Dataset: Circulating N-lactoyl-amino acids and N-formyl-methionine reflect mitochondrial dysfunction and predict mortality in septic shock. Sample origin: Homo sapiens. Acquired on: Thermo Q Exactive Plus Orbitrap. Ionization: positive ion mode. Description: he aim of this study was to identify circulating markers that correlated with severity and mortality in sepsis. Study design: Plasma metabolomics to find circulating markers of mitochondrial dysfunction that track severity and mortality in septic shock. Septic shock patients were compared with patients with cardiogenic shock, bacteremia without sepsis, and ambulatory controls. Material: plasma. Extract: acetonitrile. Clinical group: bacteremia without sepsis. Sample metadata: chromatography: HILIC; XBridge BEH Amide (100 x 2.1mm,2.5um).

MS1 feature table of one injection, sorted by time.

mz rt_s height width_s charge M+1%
271.421 371 3.1e5 25 - -
868.990 371 2.9e5 6 - -
185.609 371 1.8e5 18 - -
766.927 371 1.8e5 13 - -
129.004 371 1.5e5 8 - -
498.469 372 1.4e6 9 2 33
855.000 372 1.3e6 6 - -
814.000 372 1.3e6 6 2 65
650.494 372 1.2e6 7 2 56
878.961 372 1.2e6 9 1 18
907.982 372 1.2e6 7 2 70
703.476 372 1.1e6 8 - -
931.943 372 1.1e6 8 - -
674.456 372 1.1e6 9 - -
691.496 372 1.1e6 7 - -
518.966 372 1.0e6 31 - -
638.012 372 9.8e5 6 - -
656.914 372 9.3e5 17 - -
75.444 372 9.2e5 7 - -
785.480 372 8.9e5 7 - -
896.002 372 8.8e5 6 - -
867.482 372 8.2e5 7 - -
797.460 372 7.9e5 9 - -
773.499 372 7.6e5 6 - -
786.955 372 7.5e5 30 - -
715.457 372 7.5e5 9 - -
268.975 372 7.2e5 9 - -
756.459 372 7.1e5 8 - -
937.003 372 6.4e5 7 - -
978.004 372 6.3e5 7 - -
742.967 372 6.3e5 8 - -
78.107 372 6.3e5 5 - -
920.464 372 5.4e5 8 - -
268.949 372 5.4e5 24 - -
84.556 372 5.3e5 5 - -
989.984 372 4.6e5 7 - -
739.418 372 4.3e5 15 - -
855.503 372 4.2e5 7 - -
720.516 372 4.1e5 6 - -
694.987 372 4.1e5 7 - -
896.503 372 4.0e5 5 - -
563.431 372 3.8e5 17 - -
251.983 372 3.8e5 10 - -
684.925 372 3.7e5 29 - -
457.467 372 3.6e5 13 - -
555.000 372 3.4e5 13 - -
333.956 372 3.2e5 32 - -
786.985 372 3.2e5 7 - -
436.012 372 2.9e5 10 - -
87.749 372 2.5e5 30 - -
575.977 372 2.3e5 7 - -
96.329 372 2.3e5 5 - -
870.938 372 2.2e5 15 - -
745.657 372 1.9e5 14 - -
669.960 372 1.8e5 6 - -
436.963 372 1.7e5 13 - -
720.014 374 1.4e6 5 - -
849.940 374 1.2e6 9 1 19
704.953 374 1.1e6 20 1 23
660.964 374 1.1e6 17 - -
919.963 374 1.1e6 7 - -
960.965 374 1.0e6 8 - -
592.452 374 1.0e6 10 - -
633.454 374 9.1e5 8 - -
697.915 374 7.6e5 18 - -
228.022 374 7.6e5 31 - -
838.462 374 7.2e5 8 - -
732.497 374 7.1e5 9 - -
486.489 374 6.5e5 8 - -
602.922 374 6.5e5 22 - -
469.448 374 6.1e5 8 - -
104.999 374 6.0e5 7 - -
861.922 374 5.5e5 23 - -
269.026 374 5.4e5 8 - -
879.463 374 5.3e5 8 - -
891.444 374 4.7e5 9 - -
542.927 374 4.7e5 24 - -
434.985 374 4.4e5 9 - -
884.021 374 4.4e5 6 2 60
961.467 374 4.4e5 11 - -
105.007 374 4.2e5 6 - -
761.518 374 4.0e5 6 - -
638.513 374 3.5e5 5 - -
427.945 374 3.2e5 16 - -
104.409 374 2.5e5 13 - -
554.942 374 2.5e5 6 - -
93.667 374 2.4e5 7 - -
598.990 374 2.4e5 14 - -
606.956 374 2.1e5 11 - -
636.945 374 2.0e5 7 - -
360.946 374 1.9e5 29 - -
145.988 374 1.9e5 7 - -
668.894 375 1.2e6 20 - -
492.907 375 1.1e6 14 - -
438.916 375 1.0e6 20 - -
520.920 375 7.8e5 18 - -
646.912 375 5.8e5 20 - -
624.930 375 4.5e5 21 - -
706.933 375 3.0e5 16 - -
541.951 375 3.0e5 24 - -
